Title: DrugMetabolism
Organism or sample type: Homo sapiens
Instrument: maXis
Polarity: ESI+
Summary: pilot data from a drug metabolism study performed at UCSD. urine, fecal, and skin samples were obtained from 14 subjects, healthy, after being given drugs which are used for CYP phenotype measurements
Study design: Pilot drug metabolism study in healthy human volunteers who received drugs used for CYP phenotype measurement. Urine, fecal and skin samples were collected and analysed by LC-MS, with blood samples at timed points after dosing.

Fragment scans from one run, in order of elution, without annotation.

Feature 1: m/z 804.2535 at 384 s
125.002  10%; 135.021  11%; 146.982  58%; 184.073  100%; 185.074  26%; 233.884  11%; 265.888  11%; 319.753  8%; 364.753  8%; 425.207  11%; 439.126  12%; 440.232  10%; 450.254  12%; 456.835  11%; 458.786  9%; 498.901  8%; 502.313  12%; 525.308  16%; 588.780  9%; 603.524  21%; 625.508  39%; 626.515  28%; 631.497  11%; 645.429  10%; 655.359  17%; 685.434  13%; 688.457  8%; 720.830  9%; 736.552  9%; 745.974  8%; 747.478  9%; 748.513  8%; 749.507  91%; 750.508  27%; 801.659  15%; 802.603  11%

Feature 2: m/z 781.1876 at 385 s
184.072  100%; 185.075  2%; 281.052  2%; 298.085  2%; 371.099  4%; 373.105  2%; 431.086  3%; 781.186  23%

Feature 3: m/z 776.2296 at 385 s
105.057  5%; 125.000  7%; 184.072  100%; 185.075  13%; 223.068  15%; 281.051  12%; 285.011  8%; 285.104  6%; 287.005  6%; 297.085  14%; 299.061  27%; 300.063  5%; 341.016  8%; 351.171  5%; 355.068  27%; 356.059  8%; 357.072  10%; 359.026  24%; 371.099  28%; 372.104  16%; 372.135  5%; 373.110  8%; 415.036  7%; 429.086  10%; 431.084  11%; 445.122  16%; 446.123  18%; 503.114  9%; 504.107  11%; 519.135  6%; 772.577  5%; 772.628  9%; 773.547  6%; 773.650  13%; 774.529  6%; 774.598  19%

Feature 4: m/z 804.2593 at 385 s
86.094  10%; 117.998  11%; 146.981  31%; 156.992  14%; 181.131  10%; 184.073  100%; 185.079  23%; 290.872  9%; 361.024  16%; 389.257  12%; 443.222  10%; 445.097  12%; 502.333  10%; 528.972  10%; 576.477  15%; 583.297  10%; 587.621  9%; 588.846  10%; 594.612  10%; 603.539  32%; 604.546  40%; 605.546  10%; 625.522  63%; 626.515  37%; 748.555  11%; 749.499  86%; 750.509  36%; 751.529  10%; 783.061  9%; 800.609  19%; 800.644  22%; 801.392  10%; 801.562  12%; 801.618  17%; 802.050  10%; 802.626  9%

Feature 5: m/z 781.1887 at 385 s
184.072  100%; 373.096  3%; 723.488  3%; 781.188  17%

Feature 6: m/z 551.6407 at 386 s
121.105  100%; 187.995  55%; 213.981  71%; 255.236  60%; 265.248  74%; 275.949  90%; 315.837  57%; 325.171  93%; 341.293  62%; 345.891  67%; 362.981  55%; 385.171  76%; 427.657  83%; 445.959  95%; 457.015  45%; 483.377  64%; 497.295  69%; 500.447  48%; 549.454  74%

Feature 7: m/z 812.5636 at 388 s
146.982  7%; 184.073  100%; 185.074  4%; 603.540  3%; 625.509  3%; 626.520  5%; 627.533  2%; 749.519  3%; 750.511  3%; 751.520  4%; 808.581  20%; 809.583  16%; 810.597  14%

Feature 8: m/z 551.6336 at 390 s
80.947  10%; 167.142  4%; 169.099  6%; 190.903  5%; 240.826  4%; 263.192  3%; 277.217  6%; 284.130  5%; 296.247  6%; 297.218  5%; 298.348  6%; 300.343  9%; 306.992  6%; 307.269  11%; 344.035  7%; 354.809  6%; 382.303  6%; 383.333  6%; 409.165  5%; 410.212  3%; 450.702  3%; 493.184  4%; 505.037  3%; 513.310  5%; 514.976  6%; 515.444  4%; 522.143  9%; 531.014  5%; 531.432  5%; 546.800  5%; 548.368  6%; 548.610  4%; 549.317  5%; 549.566  4%; 551.631  100%

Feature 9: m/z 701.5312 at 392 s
80.946  69%; 124.088  41%; 184.071  67%; 193.087  50%; 198.861  38%; 284.236  29%; 297.090  31%; 301.217  36%; 303.862  46%; 305.092  41%; 326.967  45%; 331.184  44%; 333.197  100%; 350.800  38%; 362.168  31%; 364.785  32%; 371.105  68%; 373.109  45%; 404.188  32%; 412.785  32%; 445.118  28%; 571.666  27%; 582.974  31%; 583.463  32%; 618.983  54%; 634.419  27%; 641.335  56%; 644.403  32%; 661.228  33%; 664.454  31%; 676.012  37%; 685.403  29%; 685.552  28%; 686.543  37%; 698.383  28%; 699.657  36%

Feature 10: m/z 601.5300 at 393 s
80.945  7%; 125.016  9%; 155.107  7%; 158.999  9%; 190.025  6%; 190.899  7%; 196.845  8%; 211.981  6%; 213.001  6%; 252.878  11%; 266.283  16%; 271.885  10%; 278.190  6%; 299.262  11%; 299.308  7%; 320.227  8%; 321.253  15%; 328.121  5%; 396.901  10%; 452.742  9%; 459.349  9%; 460.369  8%; 515.123  7%; 532.069  8%; 533.397  9%; 535.092  7%; 539.395  6%; 540.894  7%; 552.019  9%; 558.859  8%; 563.464  9%; 579.339  7%; 598.539  6%; 599.449  14%; 599.507  10%; 601.527  100%

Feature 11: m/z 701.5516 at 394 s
124.086  11%; 132.991  7%; 136.082  13%; 140.067  10%; 153.051  7%; 158.986  9%; 196.865  11%; 199.027  7%; 206.866  9%; 226.949  11%; 233.111  8%; 239.173  15%; 265.930  8%; 313.273  11%; 316.197  11%; 320.856  7%; 333.208  15%; 337.099  11%; 355.066  15%; 363.786  11%; 367.339  7%; 372.104  6%; 414.173  6%; 464.944  8%; 531.387  12%; 532.431  8%; 559.520  8%; 591.720  10%; 613.548  9%; 616.608  13%; 643.262  11%; 645.381  7%; 664.479  8%; 682.556  6%; 699.976  11%; 701.543  100%

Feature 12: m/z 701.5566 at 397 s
163.972  35%; 184.070  15%; 196.860  13%; 200.069  12%; 206.894  13%; 240.857  18%; 248.868  24%; 285.819  24%; 299.062  18%; 313.268  14%; 331.190  17%; 333.201  100%; 343.220  17%; 358.203  13%; 371.101  47%; 374.961  14%; 381.969  13%; 389.981  15%; 410.809  19%; 428.866  27%; 455.062  22%; 480.674  17%; 488.700  26%; 490.166  14%; 526.314  26%; 551.302  12%; 559.301  13%; 563.456  13%; 615.476  18%; 632.398  17%; 645.444  13%; 646.368  33%; 656.163  28%; 658.604  13%

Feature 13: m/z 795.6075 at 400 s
124.998  4%; 139.037  4%; 153.077  3%; 162.052  4%; 166.918  3%; 174.864  4%; 184.074  100%; 185.075  13%; 221.116  4%; 268.065  3%; 274.878  5%; 284.818  4%; 286.983  4%; 317.200  3%; 339.891  4%; 457.790  3%; 459.366  3%; 497.386  4%; 498.331  4%; 573.680  4%; 600.508  4%; 602.434  5%; 612.579  5%; 614.514  4%; 625.362  3%; 626.766  3%; 734.530  3%; 736.505  3%; 738.516  3%; 745.079  4%; 751.504  4%; 792.462  3%; 792.573  7%; 793.532  7%; 794.047  4%; 795.604  14%

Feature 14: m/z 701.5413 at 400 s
115.963  10%; 167.063  9%; 184.072  11%; 184.889  19%; 190.898  13%; 197.932  10%; 242.957  11%; 260.837  13%; 267.995  11%; 273.907  9%; 297.067  12%; 299.058  7%; 326.871  9%; 332.180  11%; 333.200  51%; 334.204  7%; 336.220  8%; 337.282  7%; 341.207  7%; 355.069  9%; 361.086  11%; 366.182  8%; 367.802  9%; 412.814  7%; 463.672  7%; 464.686  7%; 514.764  11%; 533.425  7%; 534.003  11%; 534.678  11%; 585.485  12%; 660.516  8%; 698.399  12%; 698.483  9%; 699.666  9%; 701.546  100%

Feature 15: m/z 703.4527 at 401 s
167.107  11%; 198.863  24%; 206.898  13%; 221.944  15%; 236.988  13%; 247.165  13%; 264.854  12%; 284.803  24%; 288.829  13%; 308.856  17%; 333.204  50%; 334.208  14%; 335.223  21%; 347.327  15%; 355.064  30%; 367.790  18%; 372.723  13%; 374.015  15%; 388.134  18%; 420.835  14%; 429.093  13%; 431.094  14%; 435.805  13%; 439.716  14%; 482.939  16%; 496.940  15%; 533.006  12%; 535.173  15%; 587.404  13%; 625.538  12%; 636.132  12%; 671.247  14%; 683.463  16%; 701.462  20%; 701.554  100%; 703.454  50%

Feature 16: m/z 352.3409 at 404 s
80.945  9%; 91.058  8%; 93.035  10%; 99.062  15%; 101.075  7%; 105.075  9%; 125.129  12%; 126.026  7%; 127.092  22%; 129.107  6%; 133.108  7%; 145.103  29%; 165.133  10%; 203.184  9%; 216.927  11%; 226.963  10%; 240.858  10%; 266.077  8%; 284.816  6%; 294.041  6%; 311.315  9%; 313.139  6%; 326.957  4%; 329.326  100%; 330.327  14%; 332.825  9%; 347.334  6%; 348.335  11%; 350.192  6%; 352.339  40%

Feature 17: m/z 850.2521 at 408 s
149.047  8%; 165.161  8%; 184.073  10%; 223.062  8%; 281.052  12%; 282.050  11%; 285.008  26%; 286.013  8%; 297.082  15%; 299.065  26%; 300.071  14%; 316.891  8%; 338.869  14%; 343.025  9%; 349.277  8%; 355.070  100%; 356.069  33%; 357.072  35%; 358.063  15%; 359.029  20%; 371.103  78%; 372.004  8%; 372.104  52%; 373.098  12%; 375.098  8%; 377.806  12%; 429.090  32%; 430.086  25%; 431.085  8%; 445.137  13%; 446.119  21%; 504.111  15%; 507.112  11%; 627.553  10%; 782.556  12%; 817.202  8%

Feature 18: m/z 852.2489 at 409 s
80.949  12%; 120.969  16%; 147.061  11%; 185.895  17%; 190.899  21%; 209.007  15%; 223.063  46%; 239.110  13%; 281.053  14%; 288.046  11%; 297.085  26%; 299.062  25%; 341.013  12%; 355.068  100%; 356.072  39%; 357.080  12%; 359.026  18%; 371.097  42%; 373.098  14%; 429.102  17%; 429.195  13%; 431.099  13%; 445.090  11%; 447.113  15%; 448.105  13%; 505.930  11%; 519.131  11%; 523.265  14%; 657.024  12%; 782.550  16%; 786.667  13%; 815.208  13%; 850.233  17%; 850.550  12%; 850.672  14%; 852.256  13%

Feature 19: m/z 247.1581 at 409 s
124.086  100%; 125.082  5%; 148.087  17%; 189.109  11%; 206.139  16%; 217.886  4%

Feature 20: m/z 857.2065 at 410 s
207.125  11%; 225.882  9%; 229.036  6%; 264.853  7%; 264.991  10%; 281.841  7%; 286.003  7%; 301.168  7%; 311.942  7%; 333.807  8%; 358.055  8%; 358.829  7%; 362.911  8%; 369.349  6%; 386.184  10%; 400.736  11%; 446.152  7%; 456.769  6%; 465.751  6%; 478.336  7%; 496.813  7%; 523.759  9%; 547.645  7%; 555.247  8%; 575.310  9%; 594.673  8%; 651.286  8%; 693.578  7%; 750.507  7%; 791.918  8%; 793.486  6%; 796.525  9%; 835.879  7%; 853.743  9%; 855.205  100%; 857.202  78%

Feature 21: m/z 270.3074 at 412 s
186.219  100%; 187.230  66%; 235.112  51%; 240.820  55%

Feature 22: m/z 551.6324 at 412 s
80.948  6%; 146.912  7%; 158.964  12%; 190.901  16%; 206.885  8%; 230.861  6%; 243.819  6%; 269.063  5%; 292.144  6%; 296.328  6%; 298.343  21%; 301.804  5%; 343.222  9%; 347.154  12%; 364.251  6%; 368.363  5%; 380.993  7%; 386.189  8%; 434.003  6%; 462.999  7%; 493.212  5%; 497.124  7%; 512.407  6%; 513.395  8%; 518.110  5%; 548.434  5%; 548.529  4%; 549.344  6%; 549.784  6%; 551.631  100%

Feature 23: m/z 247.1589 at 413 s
107.967  6%; 124.087  100%; 125.091  11%; 126.005  4%; 148.087  4%; 165.106  3%; 189.108  4%; 190.112  4%; 194.869  3%; 206.139  5%; 238.892  3%; 247.161  10%

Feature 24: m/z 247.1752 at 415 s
80.946  11%; 123.872  3%; 124.087  100%; 125.090  8%; 125.113  3%; 129.946  10%; 143.018  4%; 148.087  16%; 166.117  5%; 181.975  7%; 189.113  4%; 206.140  9%; 217.876  3%; 225.218  5%; 232.195  4%

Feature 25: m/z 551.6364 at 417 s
80.947  6%; 86.916  4%; 135.001  4%; 158.965  9%; 190.902  5%; 196.863  5%; 211.151  7%; 216.925  10%; 223.068  5%; 239.090  8%; 243.942  5%; 275.281  6%; 307.104  6%; 316.853  4%; 329.013  5%; 353.001  4%; 368.110  5%; 380.921  6%; 381.018  4%; 381.293  5%; 382.188  4%; 384.242  3%; 384.919  5%; 394.795  5%; 400.208  3%; 406.183  5%; 407.983  4%; 437.218  5%; 539.450  5%; 546.359  6%; 549.188  4%; 551.633  100%

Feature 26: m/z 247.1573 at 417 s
80.948  3%; 124.065  6%; 124.086  100%; 125.091  11%; 129.987  4%; 148.081  9%; 165.115  8%; 206.143  9%; 235.902  3%

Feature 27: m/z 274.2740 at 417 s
80.947  14%; 107.969  6%; 125.059  9%; 153.045  10%; 213.237  7%; 254.252  6%; 256.271  4%; 269.878  8%; 274.277  100%

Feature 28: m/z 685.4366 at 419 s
173.091  6%; 188.903  8%; 194.114  7%; 214.893  5%; 216.903  7%; 218.919  7%; 221.072  5%; 227.958  5%; 250.985  8%; 256.816  12%; 293.859  5%; 294.947  7%; 309.899  6%; 317.209  8%; 328.798  8%; 340.961  6%; 350.224  4%; 362.864  7%; 381.295  7%; 381.980  9%; 489.416  6%; 493.269  8%; 497.342  6%; 536.789  5%; 537.832  5%; 542.854  4%; 559.263  4%; 565.392  5%; 570.287  7%; 615.005  5%; 622.636  4%; 636.391  4%; 664.981  6%; 682.392  4%; 683.432  10%; 685.442  100%

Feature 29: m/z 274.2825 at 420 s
228.243  71%; 259.110  100%

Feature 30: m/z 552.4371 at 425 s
119.087  3%; 133.982  2%; 138.108  3%; 159.112  4%; 161.134  2%; 171.116  4%; 199.147  2%; 209.128  3%; 216.076  3%; 216.186  3%; 216.922  3%; 256.916  3%; 284.890  2%; 287.826  2%; 290.822  3%; 291.864  4%; 296.331  2%; 298.355  4%; 312.970  3%; 342.770  2%; 355.301  3%; 381.926  2%; 384.827  2%; 419.114  3%; 447.007  2%; 447.341  3%; 465.283  2%; 493.336  3%; 510.527  3%; 513.004  2%; 550.507  5%; 550.629  100%

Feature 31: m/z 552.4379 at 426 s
82.945  3%; 95.091  4%; 135.002  3%; 173.135  4%; 175.004  3%; 175.142  3%; 183.996  4%; 187.147  3%; 201.158  3%; 216.919  5%; 219.030  3%; 223.093  4%; 226.129  6%; 226.953  4%; 236.906  3%; 253.195  5%; 271.209  3%; 290.997  3%; 295.251  3%; 308.915  3%; 342.766  3%; 348.078  3%; 376.736  3%; 382.300  4%; 384.699  4%; 389.017  4%; 423.044  4%; 423.895  3%; 462.379  5%; 485.112  4%; 504.912  3%; 510.992  3%; 537.427  3%; 550.563  4%; 550.631  100%; 552.436  8%

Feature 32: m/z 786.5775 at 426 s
184.074  100%; 185.075  5%; 784.574  3%

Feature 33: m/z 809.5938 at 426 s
87.097  7%; 140.898  4%; 146.980  18%; 177.165  3%; 184.073  100%; 185.075  9%; 226.951  4%; 230.139  3%; 267.267  4%; 271.067  4%; 306.816  3%; 311.970  3%; 316.974  4%; 451.003  3%; 453.779  3%; 524.359  4%; 525.326  4%; 603.529  8%; 605.537  3%; 613.982  4%; 625.514  25%; 626.530  7%; 627.518  3%; 643.345  3%; 644.996  3%; 667.614  4%; 695.247  3%; 747.515  3%; 748.555  4%; 749.504  48%; 749.620  3%; 750.517  8%; 750.574  3%; 751.517  7%; 807.632  7%; 809.585  52%

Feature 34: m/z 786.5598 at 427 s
184.073  100%; 185.077  5%; 782.578  4%

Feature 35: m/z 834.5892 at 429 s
87.030  8%; 129.983  9%; 157.117  9%; 173.081  12%; 184.072  8%; 206.894  9%; 226.949  6%; 242.843  9%; 326.905  6%; 333.855  7%; 430.165  6%; 442.377  8%; 446.992  8%; 454.822  6%; 521.258  7%; 524.344  9%; 540.273  9%; 582.874  6%; 608.997  7%; 629.548  9%; 650.584  8%; 651.465  10%; 651.536  32%; 652.606  9%; 662.656  8%; 662.937  8%; 668.192  7%; 669.638  7%; 757.043  8%; 765.558  7%; 775.524  30%; 776.570  11%; 777.579  20%; 832.150  8%; 832.579  12%; 834.599  100%

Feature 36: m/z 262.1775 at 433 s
80.948  4%; 82.025  2%; 90.977  8%; 116.980  2%; 123.051  1%; 129.907  1%; 132.990  3%; 138.101  3%; 139.098  2%; 177.017  2%; 181.946  1%; 189.092  2%; 194.996  2%; 205.093  2%; 206.890  1%; 220.176  2%; 220.977  1%; 224.891  1%; 226.998  2%; 238.002  2%; 238.863  1%; 243.887  5%; 244.010  2%; 246.164  2%; 247.015  2%; 249.890  1%; 251.909  1%; 252.912  1%; 255.910  1%; 256.889  2%; 258.876  2%; 260.152  2%; 262.181  100%

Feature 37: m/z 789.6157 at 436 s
184.073  100%; 281.036  2%; 611.531  2%; 647.553  4%; 786.601  41%; 787.606  22%; 789.615  7%

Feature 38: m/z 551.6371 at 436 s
90.981  6%; 96.923  5%; 111.113  6%; 169.107  6%; 190.900  5%; 208.889  7%; 214.886  4%; 216.877  5%; 216.925  4%; 225.110  6%; 298.351  10%; 305.135  6%; 309.085  4%; 318.011  7%; 319.246  5%; 337.012  5%; 350.961  5%; 377.267  7%; 381.019  4%; 386.158  4%; 411.031  5%; 423.003  4%; 428.978  5%; 440.369  4%; 445.373  6%; 460.355  3%; 514.387  5%; 535.477  3%; 545.519  5%; 548.440  5%; 548.623  4%; 549.289  8%; 549.415  4%; 549.522  8%; 549.821  3%; 551.636  100%

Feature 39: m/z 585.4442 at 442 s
80.946  15%; 117.957  20%; 216.915  32%; 226.951  19%; 227.198  15%; 227.236  18%; 260.926  25%; 263.075  21%; 267.086  13%; 278.793  12%; 282.283  13%; 295.109  24%; 300.135  20%; 320.114  14%; 323.151  15%; 331.964  15%; 342.766  16%; 346.915  24%; 352.899  15%; 393.884  15%; 396.068  19%; 440.028  12%; 441.731  12%; 442.732  23%; 457.742  17%; 507.399  16%; 519.529  17%; 531.393  13%; 557.234  16%; 558.010  13%; 569.023  28%; 577.282  18%; 582.331  22%; 583.255  17%; 583.469  32%; 585.446  100%

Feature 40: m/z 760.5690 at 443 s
125.000  5%; 132.990  6%; 140.069  4%; 168.894  4%; 184.011  3%; 184.073  100%; 185.078  15%; 190.897  3%; 206.888  3%; 216.917  3%; 226.951  6%; 244.857  4%; 270.875  4%; 320.872  4%; 343.769  2%; 360.999  2%; 367.174  3%; 400.723  4%; 401.837  4%; 424.756  4%; 430.918  4%; 488.883  3%; 500.301  4%; 507.375  3%; 553.457  3%; 559.505  3%; 588.834  3%; 607.425  4%; 621.467  4%; 624.502  6%; 647.561  10%; 647.610  4%; 711.222  5%; 756.544  2%; 758.174  3%; 758.695  3%
